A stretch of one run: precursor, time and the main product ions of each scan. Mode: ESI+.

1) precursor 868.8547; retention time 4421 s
mass/charge: 523.4737 560.7570 565.7382 585.6283 587.5694 594.6154 595.7217 613.6104 615.7390 616.6423 794.6973 808.6347 809.6583 810.7947 833.0333 850.1792 850.9144 851.8556
rel. int.: 9.4 14.3 10.1 9.8 12.3 13.4 12.8 11.9 14.7 27.9 11.0 30.7 17.1 11.9 10.1 20.4 100.0 45.8

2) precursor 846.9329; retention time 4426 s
mass/charge: 296.3317 297.3348 352.3943 520.5825 534.5977 535.6013 538.5931 562.6290 576.6449 590.6605 591.6635 592.6661 594.6547 595.6588 828.9280 829.9314 830.9339 846.9366
rel. int.: 7.0 1.3 3.5 1.7 23.7 8.9 2.3 3.5 3.2 41.9 17.3 2.5 4.0 1.7 16.1 10.3 2.3 100.0

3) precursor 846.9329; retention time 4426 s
mass/charge: 534.8322 590.9125 829.1339 830.1198
rel. int.: 23.2 48.9 100.0 9.3

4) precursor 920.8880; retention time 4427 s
mass/charge: 591.6191 593.6800 605.7004 619.7128 620.6942 621.6872 622.7962 623.7727 633.6827 645.7285 646.7090 647.7094 648.7021 649.8082 675.6522 862.7104 902.9673 903.9026
rel. int.: 25.9 26.2 29.7 62.9 53.0 84.5 37.3 24.7 22.5 19.0 56.1 95.4 21.0 49.7 22.1 14.4 50.9 100.0

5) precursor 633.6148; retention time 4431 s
mass/charge: 135.0314 165.1165 179.1696 219.1767 233.2117 239.2741 247.2744 265.2402 297.3099 321.3713 349.3951 359.3929 363.4063 373.4437 377.4146 559.6016 573.5946 615.5796
rel. int.: 6.8 6.9 6.1 6.7 7.1 6.4 8.0 8.7 7.8 12.3 10.1 46.7 7.6 8.5 100.0 6.2 7.6 34.6

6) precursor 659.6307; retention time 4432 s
mass/charge: 219.2018 233.2521 247.1679 261.1985 265.2712 289.2836 293.2415 321.2938 359.3464 363.3919 373.4614 377.3665 387.4386 391.3983 405.4948 599.6054 641.5816 642.6042
rel. int.: 8.5 11.1 10.3 7.4 7.0 7.6 7.4 13.8 45.9 11.9 25.1 100.0 9.8 50.7 10.4 7.8 45.2 9.8

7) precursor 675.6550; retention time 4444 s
mass/charge: 149.1086 219.2321 247.2648 261.1946 265.2692 290.3283 307.2928 323.2858 324.3051 373.3849 374.3912 375.4244 391.4300 392.4088 393.4061 419.4536 656.7724 657.6275
rel. int.: 5.6 5.1 5.9 6.4 5.2 5.3 5.3 5.8 4.9 42.1 56.1 16.9 75.2 100.0 28.2 6.0 6.0 9.1

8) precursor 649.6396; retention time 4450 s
mass/charge: 141.0263 155.0928 169.1848 183.0984 197.2200 225.2117 239.2327 297.1981 364.4254 365.4014 373.4331 374.4287 375.4055 391.4422 392.4502 393.4509 593.4131 631.6116
rel. int.: 8.3 9.2 7.7 13.3 10.9 8.9 12.2 9.2 8.7 10.1 29.0 53.7 25.0 52.9 100.0 49.8 11.2 20.7

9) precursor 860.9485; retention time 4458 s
mass/charge: 184.0732 185.0768 186.0775 860.9545
rel. int.: 100.0 19.2 5.9 15.2

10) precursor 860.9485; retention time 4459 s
mass/charge: 184.0494 185.0848 370.4284 504.4227 561.5491 563.6627 589.7357 604.5002 800.8206 842.9087 843.9316
rel. int.: 11.4 3.4 7.0 3.2 4.8 3.1 4.2 3.3 4.9 29.0 100.0

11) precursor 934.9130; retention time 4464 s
mass/charge: 95.0855 109.1010 123.1167 184.0730 201.1271 202.1299 235.1159 268.2531 273.2994 526.5585 578.5217 605.5510 606.5503 634.5827 635.5931 636.6014 662.6167 713.6577
rel. int.: 67.5 41.6 39.6 82.3 93.0 31.7 27.8 27.8 31.9 29.9 51.0 41.0 47.5 76.0 74.0 100.0 80.0 29.0

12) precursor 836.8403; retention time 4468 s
mass/charge: 95.0858 111.8938 124.9993 146.9810 180.0594 184.0731 483.3796 563.4946
rel. int.: 4.0 3.3 4.3 5.1 3.0 100.0 3.4 4.1

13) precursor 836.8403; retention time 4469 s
mass/charge: 339.2874 367.4102 395.3841 423.4200 451.4766 507.5719 521.6253 535.5707 537.5087 549.5831 551.4901 563.5387 565.5206 577.5862 777.7347 778.6279 818.6987 819.7083
rel. int.: 45.4 57.4 35.0 43.6 51.9 100.0 24.6 76.1 34.6 28.3 21.6 76.7 39.3 22.1 37.9 21.8 29.9 30.7

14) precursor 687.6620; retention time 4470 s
mass/charge: 265.3040 303.3404 331.3762 349.3565 377.4472 378.3858 387.4049 391.4195 405.4072 431.1184 432.2192 524.5878 557.4742 613.6499 627.4640 629.5784 669.6780 670.6595
rel. int.: 8.4 8.6 12.0 40.9 10.8 6.7 19.0 12.8 48.0 12.8 10.3 7.2 6.3 12.3 24.4 9.3 100.0 36.0

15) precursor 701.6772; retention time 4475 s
mass/charge: 163.1288 219.1418 233.2750 247.2146 261.1994 275.2629 289.3609 293.2905 307.2754 317.3443 351.3784 363.3573 373.3908 391.4220 401.4368 419.4630 683.6608 684.6087
rel. int.: 6.3 7.4 8.9 8.3 6.2 7.8 9.1 5.8 12.4 6.5 5.5 12.2 54.8 100.0 41.4 76.3 21.6 6.3

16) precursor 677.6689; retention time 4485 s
mass/charge: 169.1667 197.1456 211.1650 239.2180 253.1840 323.3447 324.3245 338.3922 375.3928 392.4554 393.4361 394.3908 603.5151 617.4328 621.3185 659.4989 660.4591 677.6597
rel. int.: 13.1 16.0 11.0 12.1 16.7 13.8 15.1 12.4 19.2 27.0 27.2 17.0 10.6 23.9 11.2 72.1 19.4 100.0

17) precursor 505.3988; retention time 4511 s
mass/charge: 283.0980 403.3154 417.3620 431.3118 443.4821 445.3105 446.3150 447.3358 460.5211 461.4496 462.4723 469.4811 470.4231 478.1296 487.4414 488.4433 489.4340 497.2508
rel. int.: 3.9 4.4 7.6 6.6 8.5 17.0 5.1 17.1 3.4 6.8 3.4 12.0 4.9 4.8 100.0 28.9 5.1 17.9

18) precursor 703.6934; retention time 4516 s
mass/charge: 183.1632 183.9701 289.3335 307.2232 335.4065 339.3516 340.3625 364.2927 365.3363 373.4595 391.4815 393.4841 605.5825 643.7424 645.5259 684.9155 685.6706 686.6301
rel. int.: 8.3 100.0 8.6 9.0 19.0 13.1 12.8 51.8 52.7 23.3 50.2 7.9 10.5 20.1 7.6 10.5 68.2 22.8

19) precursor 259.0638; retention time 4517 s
mass/charge: 104.9108 107.8911 109.0752 114.9136 116.9678 156.9606 161.1310 163.1460 163.9957 174.8522 175.1491 198.8877 199.1253 217.0176 241.1541 259.0649
rel. int.: 1.2 1.3 1.1 8.0 8.0 6.8 1.7 1.2 1.2 3.1 1.5 1.3 1.7 13.5 1.7 100.0

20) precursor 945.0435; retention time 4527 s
mass/charge: 645.7014 661.3964 782.7187 783.7167 826.8677 884.9039 885.8015 886.8121 908.4177 909.7465 926.9388 928.0146 928.7508
rel. int.: 3.1 3.3 18.9 8.3 3.1 9.5 5.2 5.8 3.6 4.7 41.7 100.0 3.3

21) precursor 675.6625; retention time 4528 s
mass/charge: 183.1982 307.3220 369.2517 375.4520 573.6326 575.5593 590.9998 601.5162 613.6298 615.5611 616.4990 617.5893 629.6379 631.5596 632.9166 639.5443 657.6335 658.5807
rel. int.: 4.9 6.3 8.5 8.2 4.9 5.1 5.7 7.0 8.1 15.7 9.5 14.5 5.0 9.6 5.9 9.5 100.0 31.3

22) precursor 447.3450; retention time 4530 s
mass/charge: 85.0501 99.0522 141.0636 148.9779 289.1438 307.2044 429.4212
rel. int.: 26.9 21.4 86.1 10.4 100.0 41.7 6.4

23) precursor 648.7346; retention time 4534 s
mass/charge: 648.9213
rel. int.: 100.0

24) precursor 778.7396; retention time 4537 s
mass/charge: 369.3680 387.2717 390.3442 392.2903 418.3712 507.4113 535.5922 637.5864 654.6348 655.6503 719.5883 720.4730 721.2407 735.6245 742.6776 743.7139 760.6109 761.6542
rel. int.: 20.2 43.8 10.2 100.0 15.1 11.1 6.4 26.9 13.1 9.4 9.2 7.7 6.6 6.8 7.2 21.5 39.8 31.9

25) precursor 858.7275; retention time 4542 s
mass/charge: 183.9555 429.1855 601.7568 602.4150 622.7448 798.6879 799.6452 800.8704 839.9805 840.8788 841.6591
rel. int.: 100.0 3.7 3.8 5.3 7.1 9.1 7.5 3.2 3.2 17.5 5.9

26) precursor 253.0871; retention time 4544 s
mass/charge: 111.0978 123.0661 138.0595 150.9759 155.1270 168.9832 178.1040 189.1988 192.9807 193.8241 195.0478 196.1768 207.1956 211.0378 217.1635 225.2438 235.2053 236.1609
rel. int.: 4.1 5.3 11.6 7.8 5.1 12.3 5.1 3.6 65.6 6.2 39.9 26.6 6.9 100.0 9.2 4.2 92.6 22.8

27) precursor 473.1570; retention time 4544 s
mass/charge: 100.1122 103.0753 116.9674 195.0360 195.1002 209.0782 237.0829 305.0926 361.1569 417.2186 455.3242
rel. int.: 4.9 9.0 6.9 96.1 3.7 3.0 57.1 5.3 28.9 100.0 3.5

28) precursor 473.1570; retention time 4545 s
mass/charge: 195.0155 237.0351 413.3763 415.2780 417.2376 454.3996 455.4116 456.3745
rel. int.: 8.8 100.0 6.6 7.0 55.3 8.3 20.8 5.2

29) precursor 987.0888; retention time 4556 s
mass/charge: 575.6318 576.4924 603.6515 605.7607 659.5924 687.7855 782.7081 902.7910 924.9042 925.8988 926.8968 927.8550 928.9521 929.7770 968.8974 969.9338 970.8038 978.0768
rel. int.: 5.9 5.6 33.6 6.7 5.8 44.1 9.8 6.1 10.2 5.4 16.5 9.5 6.1 6.1 31.6 100.0 5.8 6.6

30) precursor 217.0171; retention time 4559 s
mass/charge: 59.0439 115.0632 129.0335 143.0949 155.0415 157.0282 158.0217 159.1257 161.1078 173.1016 175.1255 176.0925 189.1732 198.1815 199.0797
rel. int.: 15.7 3.1 3.8 4.0 24.5 100.0 5.9 3.9 6.3 25.9 5.6 5.9 3.6 6.7 42.3

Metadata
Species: Homo sapiens
Mass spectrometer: LTQ Orbitrap Velos
Preparation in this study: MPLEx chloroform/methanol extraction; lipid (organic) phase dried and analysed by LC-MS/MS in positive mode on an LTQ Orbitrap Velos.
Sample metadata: method: lipidomics, positive mode; treatment: mock infection; material: Calu-3 2B4 cells; time: 3 hours
Data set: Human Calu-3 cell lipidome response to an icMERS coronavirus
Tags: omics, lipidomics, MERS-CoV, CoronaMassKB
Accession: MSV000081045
